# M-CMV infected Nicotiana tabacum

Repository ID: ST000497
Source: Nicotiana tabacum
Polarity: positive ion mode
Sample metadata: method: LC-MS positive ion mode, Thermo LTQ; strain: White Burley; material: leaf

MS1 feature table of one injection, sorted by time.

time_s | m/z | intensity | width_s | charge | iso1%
1 | 156.1 | 2.5e4 | 2 | - | -
1 | 192.0 | 1.8e4 | 2 | - | -
1 | 295.8 | 1.6e4 | 2 | - | -
1 | 364.8 | 1.5e4 | 2 | - | -
1 | 264.2 | 1.4e4 | 2 | - | -
1 | 284.2 | 1.2e4 | 2 | - | -
1 | 379.1 | 1.1e4 | 2 | - | -
1 | 337.0 | 7.6e3 | 2 | - | -
31 | 445.0 | 2.4e4 | 3 | 1 | 45
31 | 639.3 | 1.8e4 | 3 | - | -
31 | 462.2 | 1.6e4 | 3 | - | -
31 | 537.1 | 1.4e4 | 5 | - | -
31 | 517.9 | 1.3e4 | 4 | - | -
31 | 478.6 | 1.3e4 | 2 | - | -
31 | 932.1 | 1.1e4 | 3 | - | -
31 | 472.8 | 1.0e4 | 3 | - | -
31 | 621.1 | 1.0e4 | 3 | - | -
31 | 434.3 | 9.6e3 | 5 | - | -
31 | 489.9 | 8.9e3 | 5 | - | -
31 | 940.5 | 8.6e3 | 3 | - | -
31 | 245.1 | 7.7e3 | 4 | - | -
31 | 751.4 | 7.5e3 | 3 | - | -
32 | 364.6 | 4.0e4 | 3 | - | -
32 | 459.0 | 3.9e4 | 4 | - | -
32 | 193.0 | 3.6e4 | 4 | - | -
32 | 252.6 | 3.5e4 | 2 | - | -
32 | 416.6 | 3.2e4 | 3 | - | -
32 | 443.0 | 3.1e4 | 4 | - | -
32 | 414.9 | 2.6e4 | 3 | - | -
32 | 517.0 | 2.4e4 | 2 | - | -
32 | 304.7 | 2.3e4 | 4 | - | -
32 | 515.0 | 2.2e4 | 3 | - | -
32 | 574.8 | 2.0e4 | 4 | - | -
32 | 142.2 | 2.0e4 | 4 | - | -
32 | 350.8 | 1.9e4 | 4 | - | -
32 | 559.1 | 1.9e4 | 4 | - | -
32 | 504.3 | 1.9e4 | 4 | - | -
32 | 433.4 | 1.8e4 | 4 | - | -
32 | 175.9 | 1.7e4 | 4 | - | -
32 | 631.7 | 1.7e4 | 3 | - | -
32 | 576.0 | 1.7e4 | 3 | - | -
32 | 705.5 | 1.7e4 | 4 | - | -
32 | 530.0 | 1.7e4 | 3 | - | -
32 | 400.0 | 1.5e4 | 3 | - | -
32 | 126.0 | 1.5e4 | 4 | - | -
32 | 380.5 | 1.5e4 | 3 | - | -
32 | 255.1 | 1.5e4 | 6 | - | -
32 | 510.1 | 1.5e4 | 3 | - | -
32 | 610.2 | 1.4e4 | 6 | - | -
32 | 500.9 | 1.3e4 | 3 | - | -
32 | 720.4 | 1.3e4 | 2 | - | -
32 | 483.9 | 1.2e4 | 2 | - | -
32 | 289.0 | 1.2e4 | 3 | - | -
32 | 398.9 | 1.2e4 | 3 | - | -
32 | 758.1 | 1.2e4 | 4 | - | -
32 | 468.1 | 1.1e4 | 3 | - | -
32 | 467.1 | 1.1e4 | 2 | - | -
32 | 274.2 | 1.1e4 | 1 | - | -
32 | 509.1 | 1.0e4 | 2 | - | -
32 | 268.0 | 1.0e4 | 5 | - | -
32 | 667.4 | 8.9e3 | 2 | - | -
32 | 939.6 | 8.6e3 | 3 | - | -
32 | 429.2 | 8.1e3 | 7 | - | -
32 | 493.1 | 7.7e3 | 3 | - | -
32 | 177.0 | 4.2e4 | 4 | - | -
32 | 416.2 | 3.4e4 | 4 | - | -
32 | 232.2 | 3.2e4 | 5 | - | -
32 | 90.1 | 2.7e4 | 3 | - | -
32 | 475.1 | 2.6e4 | 4 | - | -
32 | 670.9 | 2.3e4 | 3 | - | -
32 | 646.1 | 2.3e4 | 2 | - | -
32 | 513.1 | 2.2e4 | 5 | - | -
32 | 681.0 | 2.2e4 | 3 | - | -
32 | 347.4 | 2.0e4 | 4 | - | -
32 | 536.2 | 1.9e4 | 3 | - | -
32 | 302.9 | 1.8e4 | 3 | - | -
32 | 332.7 | 1.8e4 | 3 | - | -
32 | 496.9 | 1.8e4 | 3 | - | -
32 | 781.5 | 1.8e4 | 5 | - | -
32 | 563.2 | 1.7e4 | 3 | - | -
32 | 432.2 | 1.7e4 | 2 | - | -
32 | 760.2 | 1.6e4 | 3 | - | -
32 | 647.0 | 1.6e4 | 3 | - | -
32 | 567.2 | 1.6e4 | 4 | - | -
32 | 411.1 | 1.6e4 | 3 | - | -
32 | 605.0 | 1.6e4 | 3 | - | -
32 | 619.0 | 1.5e4 | 3 | - | -
32 | 651.6 | 1.5e4 | 3 | - | -
32 | 672.9 | 1.5e4 | 5 | - | -
32 | 380.0 | 1.5e4 | 3 | - | -
32 | 430.2 | 1.5e4 | 4 | - | -
32 | 463.3 | 1.5e4 | 3 | - | -
32 | 476.3 | 1.5e4 | 2 | - | -
32 | 481.4 | 1.4e4 | 4 | - | -
32 | 345.7 | 1.3e4 | 3 | - | -
32 | 488.2 | 1.2e4 | 3 | - | -
32 | 365.0 | 1.2e4 | 5 | - | -
32 | 792.7 | 1.2e4 | 4 | - | -
32 | 927.6 | 1.2e4 | 2 | 1 | 89
32 | 487.2 | 1.2e4 | 4 | - | -
32 | 617.0 | 1.2e4 | 4 | - | -
32 | 501.5 | 1.1e4 | 4 | - | -
32 | 538.2 | 1.1e4 | 5 | - | -
32 | 269.0 | 1.1e4 | 5 | - | -
32 | 200.7 | 1.0e4 | 2 | - | -
32 | 691.2 | 9.8e3 | 4 | - | -
32 | 581.7 | 9.8e3 | 4 | - | -
32 | 690.6 | 9.6e3 | 3 | - | -
32 | 802.2 | 9.5e3 | 3 | - | -
32 | 865.0 | 8.2e3 | 4 | - | -
32 | 230.2 | 8.0e3 | 5 | - | -
32 | 405.5 | 7.9e3 | 3 | - | -
32 | 572.3 | 7.7e3 | 3 | - | -
32 | 264.1 | 3.5e4 | 4 | - | -
32 | 349.4 | 2.1e4 | 5 | - | -
32 | 700.7 | 1.9e4 | 3 | - | -
32 | 778.7 | 1.8e4 | 4 | - | -
32 | 482.9 | 1.1e4 | 4 | - | -
32 | 551.1 | 1.1e4 | 3 | - | -
32 | 419.3 | 1.1e4 | 4 | - | -
32 | 288.1 | 1.1e4 | 5 | - | -
32 | 814.5 | 1.1e4 | 4 | - | -
32 | 819.2 | 1.0e4 | 3 | - | -
32 | 481.0 | 1.0e4 | 6 | - | -
32 | 240.9 | 1.0e4 | 6 | - | -
32 | 523.0 | 1.0e4 | 5 | - | -
32 | 275.9 | 1.0e4 | 4 | - | -
32 | 983.8 | 9.7e3 | 4 | - | -
32 | 526.0 | 9.4e3 | 3 | - | -
32 | 481.9 | 9.3e3 | 5 | - | -
32 | 633.8 | 8.8e3 | 3 | - | -
32 | 789.5 | 8.1e3 | 3 | - | -
32 | 912.7 | 8.0e3 | 7 | - | -
32 | 918.7 | 7.7e3 | 4 | - | -
33 | 177.9 | 3.6e4 | 3 | - | -
33 | 531.0 | 3.4e4 | 3 | 1 | 55
33 | 514.2 | 3.1e4 | 3 | - | -
33 | 262.1 | 2.8e4 | 4 | - | -
33 | 588.8 | 2.6e4 | 5 | 1 | 37
33 | 573.0 | 2.6e4 | 4 | 1 | 56
33 | 212.8 | 2.5e4 | 4 | - | -
33 | 362.4 | 2.4e4 | 3 | - | -
33 | 417.8 | 2.4e4 | 4 | - | -
33 | 401.8 | 2.4e4 | 3 | - | -
33 | 260.9 | 2.3e4 | 4 | - | -
33 | 276.8 | 2.3e4 | 4 | - | -
33 | 731.1 | 2.1e4 | 3 | - | -
33 | 752.2 | 1.9e4 | 2 | - | -
33 | 461.1 | 1.9e4 | 3 | - | -
33 | 659.3 | 1.8e4 | 3 | - | -
33 | 924.7 | 1.8e4 | 2 | - | -
33 | 516.3 | 1.8e4 | 4 | - | -
33 | 701.5 | 1.7e4 | 2 | 1 | 54
33 | 553.2 | 1.7e4 | 1 | - | -
33 | 746.9 | 1.7e4 | 4 | - | -
33 | 306.0 | 1.6e4 | 4 | - | -
33 | 688.9 | 1.6e4 | 2 | - | -
33 | 495.4 | 1.6e4 | 4 | - | -
33 | 888.8 | 1.5e4 | 2 | - | -
33 | 192.2 | 1.5e4 | 3 | - | -
33 | 546.3 | 1.5e4 | 3 | - | -
33 | 804.2 | 1.5e4 | 5 | - | -
33 | 715.0 | 1.4e4 | 4 | - | -
33 | 240.0 | 1.4e4 | 5 | - | -
33 | 718.7 | 1.4e4 | 5 | - | -
33 | 726.7 | 1.3e4 | 5 | - | -
33 | 466.4 | 1.3e4 | 2 | - | -
33 | 476.9 | 1.2e4 | 4 | - | -
33 | 642.6 | 1.2e4 | 4 | - | -
33 | 533.3 | 1.2e4 | 2 | - | -
33 | 989.7 | 1.2e4 | 3 | - | -
33 | 806.0 | 1.2e4 | 3 | - | -
33 | 842.7 | 1.1e4 | 3 | 1 | 70
33 | 486.1 | 1.1e4 | 3 | - | -
33 | 549.1 | 1.0e4 | 5 | - | -
33 | 857.8 | 1.0e4 | 3 | - | -
33 | 822.7 | 1.0e4 | 2 | - | -
33 | 548.0 | 9.9e3 | 5 | - | -
33 | 376.0 | 9.7e3 | 3 | - | -
33 | 257.0 | 9.5e3 | 5 | - | -
33 | 985.3 | 9.5e3 | 3 | - | -
33 | 618.5 | 9.3e3 | 5 | - | -
33 | 598.0 | 9.0e3 | 2 | - | -
33 | 809.8 | 8.9e3 | 4 | - | -
33 | 587.0 | 8.8e3 | 3 | - | -
33 | 424.3 | 8.6e3 | 2 | - | -
33 | 943.1 | 8.5e3 | 3 | - | -
33 | 542.1 | 8.5e3 | 5 | - | -
33 | 579.0 | 7.7e3 | 5 | - | -
33 | 140.9 | 4.4e4 | 4 | - | -
33 | 134.1 | 3.6e4 | 4 | - | -
33 | 183.3 | 3.5e4 | 2 | - | -
33 | 264.8 | 3.1e4 | 3 | - | -
33 | 251.9 | 3.0e4 | 3 | - | -
33 | 160.0 | 3.0e4 | 4 | - | -
33 | 364.1 | 2.8e4 | 4 | - | -
33 | 363.2 | 2.8e4 | 3 | - | -
33 | 402.8 | 2.2e4 | 3 | - | -
33 | 400.7 | 2.1e4 | 6 | - | -
33 | 687.1 | 2.0e4 | 4 | - | -
